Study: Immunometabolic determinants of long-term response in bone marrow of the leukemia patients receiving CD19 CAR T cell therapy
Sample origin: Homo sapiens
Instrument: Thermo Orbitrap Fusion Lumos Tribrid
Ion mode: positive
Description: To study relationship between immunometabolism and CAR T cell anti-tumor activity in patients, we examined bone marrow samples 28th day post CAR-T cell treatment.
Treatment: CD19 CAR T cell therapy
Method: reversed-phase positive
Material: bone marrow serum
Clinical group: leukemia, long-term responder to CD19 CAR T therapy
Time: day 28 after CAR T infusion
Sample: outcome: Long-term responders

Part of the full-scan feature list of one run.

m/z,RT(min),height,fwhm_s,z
213.1597,6.27,1.6e6,2,-
261.1034,6.27,8.2e5,5,-
162.9982,6.28,4.5e6,51,-
344.2279,6.28,4.3e6,2,1
327.2014,6.28,1.8e6,2,-
125.9862,6.28,1.5e6,14,-
384.1329,6.28,9.9e5,4,1
723.2945,6.28,8.3e5,2,1
349.1834,6.28,6.4e5,2,-
123.0403,6.28,5.8e5,51,-
140.9820,6.30,8.1e5,5,-
113.9636,6.32,2.3e6,11,-
358.2074,6.32,8.4e5,2,-
508.6673,6.32,7.0e5,2,-
189.9969,6.32,6.5e5,125,-
423.5058,6.33,3.0e6,2,3
614.7812,6.33,2.8e6,2,2
634.7547,6.33,2.5e6,2,2
415.5123,6.33,1.7e6,2,3
420.8354,6.33,1.4e6,2,-
128.9507,6.33,1.2e6,3,-
138.9860,6.33,1.1e6,5,-
622.7645,6.33,1.0e6,2,2
630.7492,6.33,9.9e5,2,-
420.5011,6.33,9.7e5,2,1
630.2465,6.33,7.7e5,2,-
311.8861,6.33,6.3e5,2,-
762.1757,6.33,5.8e5,2,-
500.2715,6.34,2.2e6,2,1
645.3309,6.34,1.2e6,3,-
263.1390,6.34,6.7e5,2,-
686.8085,6.34,6.2e5,2,-
768.8493,6.35,4.4e6,3,2
1020.5091,6.35,1.7e6,2,1
541.7227,6.35,1.1e6,2,2
538.2816,6.35,1.0e6,2,-
361.4846,6.35,9.0e5,2,-
574.2941,6.35,6.5e5,3,-
521.7491,6.35,6.2e5,2,2
538.4818,6.35,6.2e5,2,-
